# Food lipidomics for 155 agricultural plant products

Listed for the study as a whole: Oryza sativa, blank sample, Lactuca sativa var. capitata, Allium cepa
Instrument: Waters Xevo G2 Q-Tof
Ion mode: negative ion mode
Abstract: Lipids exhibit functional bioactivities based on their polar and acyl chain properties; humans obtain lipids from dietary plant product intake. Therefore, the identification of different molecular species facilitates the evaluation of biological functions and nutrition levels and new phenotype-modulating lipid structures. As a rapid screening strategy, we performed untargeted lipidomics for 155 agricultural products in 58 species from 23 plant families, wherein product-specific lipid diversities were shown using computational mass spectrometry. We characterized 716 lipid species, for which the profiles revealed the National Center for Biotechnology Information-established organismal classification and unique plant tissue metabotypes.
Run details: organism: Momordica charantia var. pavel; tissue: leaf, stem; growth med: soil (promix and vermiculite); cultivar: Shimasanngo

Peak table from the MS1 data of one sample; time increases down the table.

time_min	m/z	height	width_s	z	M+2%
7.29	870.634	2.5e2	2	-	-
7.29	943.752	4.4e2	3	-	-
7.29	933.718	4.4e2	3	-	-
7.29	958.736	4.1e2	2	-	-
7.29	432.627	2.2e2	1	-	-
7.29	756.441	2.8e2	2	-	-
7.29	101.932	2.1e2	2	-	-
7.29	123.053	2.1e2	2	-	-
7.29	1446.972	1.9e2	2	-	-
7.30	931.727	5.3e2	3	-	-
7.30	1447.971	3.6e2	4	-	-
7.31	1445.963	4.1e2	2	-	-
7.31	868.629	3.7e2	2	1	-
7.31	732.455	2.6e2	3	-	-
7.31	134.896	2.5e2	1	-	-
7.32	107.025	2.8e2	2	-	-
7.32	1449.980	2.8e2	3	1	-
7.32	691.443	5.2e2	4	-	-
7.32	299.204	5.0e2	1	-	-
7.32	937.542	4.3e2	3	-	-
7.33	136.051	3.4e2	3	-	-
7.33	1397.974	4.4e2	1	-	-
7.33	694.461	3.7e2	5	-	-
7.33	1423.985	3.6e2	2	-	-
7.34	533.529	3.3e2	4	-	-
7.34	697.490	3.0e2	2	-	-
7.35	134.037	3.3e2	6	-	-
7.35	146.965	2.7e2	4	-	-
7.35	533.540	2.7e2	3	-	-
7.35	1446.939	2.2e2	2	-	-
7.35	123.057	2.1e2	2	-	-
7.36	756.448	2.4e2	2	-	-
7.36	150.069	2.0e2	2	-	-
7.37	937.526	3.1e2	2	-	-
7.37	136.050	2.4e2	2	-	-
7.38	672.474	4.7e2	8	1	-
7.38	692.440	2.4e2	5	-	-
7.38	869.600	2.3e2	3	-	-
7.39	953.517	2.0e2	2	-	-
7.39	696.469	2.5e2	8	-	-
7.39	124.053	2.5e2	2	-	-
7.39	734.472	2.3e2	3	-	-
7.40	691.431	3.6e2	2	-	-
7.40	1449.977	2.4e2	4	-	-
7.40	195.811	6.8e2	7	-	-
7.40	322.718	2.6e2	5	-	-
7.40	938.545	5.6e2	3	-	-
7.40	697.480	3.7e2	6	-	-
7.40	101.932	2.6e2	2	-	-
7.40	694.593	2.0e2	2	-	-
7.41	144.880	4.6e2	1	-	-
7.41	1447.976	3.3e2	3	-	-
7.41	868.623	2.9e2	2	-	-
7.41	152.045	2.0e2	3	-	-
7.42	107.024	3.9e2	3	-	-
7.42	868.608	3.9e2	3	-	-
7.42	693.598	2.9e2	2	-	-
7.42	1397.962	2.7e2	4	-	-
7.42	485.286	2.3e2	2	-	-
7.42	1424.982	2.0e2	1	-	-
7.42	199.805	3.9e2	4	-	-
7.42	756.445	2.3e2	2	-	-
7.43	144.883	3.3e2	5	-	-
7.43	951.516	2.7e2	3	-	-
7.43	937.529	4.6e2	4	-	-
7.43	1285.952	3.7e2	2	-	-
7.43	142.886	3.1e2	5	-	-
7.45	106.040	2.8e2	2	-	-
7.45	840.584	2.5e2	1	-	-
7.45	756.431	2.4e2	2	-	-
7.46	219.848	4.6e2	2	-	-
7.46	692.449	4.3e2	2	-	-
7.46	123.056	2.7e2	2	-	-
7.46	754.440	2.5e2	2	-	-
7.46	869.622	2.0e2	2	-	-
7.47	1286.951	4.1e2	4	-	-
7.47	938.540	3.6e2	2	-	-
7.47	911.731	2.8e2	2	-	-
7.47	148.049	2.1e2	5	-	-
7.47	150.068	3.5e2	2	-	-
7.49	199.806	5.3e2	4	-	-
7.49	955.784	4.6e2	3	-	-
7.49	146.965	3.5e2	4	-	-
7.49	127.053	2.6e2	2	-	-
7.49	320.720	2.9e2	2	-	-
7.49	1399.964	2.2e2	2	-	-
7.50	732.451	2.9e2	5	-	-
7.50	1374.946	2.0e2	4	-	-
7.50	219.843	3.0e2	3	-	-
7.50	869.608	3.0e2	5	-	-
7.50	734.462	2.1e2	6	-	-
7.51	697.484	3.4e2	4	-	-
7.52	1423.971	2.6e2	3	-	-
7.52	1449.984	2.3e2	3	-	-
7.52	868.609	3.9e2	7	-	-
7.52	106.042	3.0e2	3	-	-
7.52	734.605	2.7e2	2	-	-
7.52	148.053	2.1e2	2	-	-
7.53	967.763	5.6e2	4	-	-
7.53	696.475	3.8e2	2	-	-
7.53	199.805	5.7e2	2	-	-
7.53	938.560	4.3e2	3	-	-
7.53	221.842	2.7e2	3	-	-
7.54	159.975	2.7e2	2	-	-
7.54	1399.971	2.3e2	2	-	-
7.54	319.230	2.1e2	2	-	-
7.54	937.535	7.0e2	2	-	-
7.54	968.768	5.6e2	1	-	-
7.54	109.044	4.2e2	3	-	-
7.54	756.450	2.9e2	7	-	-
7.54	322.713	2.7e2	3	-	-
7.54	124.054	2.5e2	3	-	-
7.54	870.626	2.2e2	4	-	-
7.55	123.054	3.2e2	2	-	-
7.55	699.504	2.6e2	2	-	-
7.55	121.042	2.2e2	2	-	-
7.55	122.035	2.1e2	3	-	-
7.56	299.203	7.0e2	8	-	-
7.56	754.422	2.8e2	2	-	-
7.57	672.472	6.3e2	5	-	-
7.57	320.718	5.7e2	2	-	-
7.57	157.050	2.3e2	2	-	-
7.57	201.956	4.8e2	1	-	-
7.57	696.467	3.6e2	3	-	-
7.57	136.050	2.6e2	2	-	-
7.57	800.541	2.4e2	2	-	-
7.57	121.038	2.4e2	2	-	-
7.57	299.198	5.2e2	3	-	-
7.58	547.548	2.9e2	2	-	-
7.59	673.463	2.6e2	2	-	-
7.59	183.077	2.5e2	1	-	-
7.59	226.902	2.0e2	2	-	-
7.60	134.036	3.0e2	3	-	-
7.60	991.827	2.0e2	2	-	-
7.60	734.479	1.9e2	4	-	-
7.61	697.486	4.2e2	3	-	-
7.61	121.042	2.3e2	2	-	-
7.61	868.618	3.6e2	2	-	-
7.61	732.447	3.1e2	4	-	-
7.61	1524.143	3.0e2	2	-	-
7.62	221.838	3.4e2	2	-	-
7.62	199.806	5.8e2	6	-	-
7.62	142.883	4.6e2	4	-	-
7.62	699.487	3.2e2	2	-	-
7.62	521.529	2.8e2	1	-	-
7.62	869.599	3.8e2	4	-	-
7.62	142.879	2.9e2	2	-	-
7.62	300.210	2.2e2	2	-	-
7.63	136.047	2.2e2	2	-	-
7.63	724.495	2.1e2	1	-	-
7.63	697.480	4.7e2	2	-	-
7.63	712.489	2.0e2	4	-	-
7.63	148.051	2.0e2	1	-	-
7.64	672.478	4.6e2	4	-	-
7.64	694.455	4.4e2	6	-	-
7.64	722.980	2.1e2	1	-	-
7.65	800.555	3.2e2	3	-	-
7.65	937.542	7.6e2	3	-	-
7.65	299.199	5.1e2	1	-	-
7.65	952.543	4.2e2	2	-	-
7.65	1287.969	2.7e2	3	-	-
7.65	954.522	2.0e2	4	-	-
7.66	219.847	4.2e2	5	-	-
7.66	322.715	3.2e2	1	-	-
7.66	197.811	7.3e2	2	-	-
7.66	733.449	2.3e2	2	-	-
7.67	536.439	4.6e2	2	-	-
7.67	951.530	3.9e2	2	-	-
7.67	146.967	3.8e2	3	-	-
7.67	344.190	2.2e2	3	-	-
7.67	1446.935	2.2e2	2	-	-
7.67	953.523	3.2e2	2	-	-
7.67	320.724	3.0e2	4	-	-
7.67	136.052	3.0e2	3	-	-
7.67	142.879	2.7e2	2	-	-
7.67	121.040	3.1e2	1	-	-
7.67	106.043	3.1e2	3	-	-
7.67	727.421	2.5e2	3	-	-
7.68	937.525	3.5e2	3	-	-
7.68	123.055	2.0e2	6	-	-
7.68	299.203	7.3e2	4	-	-
7.68	137.010	2.6e2	1	-	-
7.69	219.845	4.0e2	2	-	-
7.69	938.527	4.2e2	3	-	-
7.69	962.756	3.6e2	4	-	-
7.70	255.822	5.3e2	2	-	-
7.70	697.479	3.2e2	3	-	-
7.71	181.056	2.6e2	2	-	-
7.71	939.567	2.0e2	1	-	-
7.71	987.776	4.2e2	3	-	-
7.73	986.772	7.0e2	4	-	-
7.73	746.602	6.0e2	1	1	-
7.73	485.284	2.8e2	2	-	-
7.73	243.905	2.4e2	2	-	-
7.73	972.791	2.0e2	1	-	-
7.74	150.071	2.2e2	2	-	-
7.74	124.052	2.7e2	2	-	-
7.74	157.933	2.2e2	2	-	-
7.74	939.546	2.0e2	2	-	-
7.75	756.450	3.8e2	2	-	-
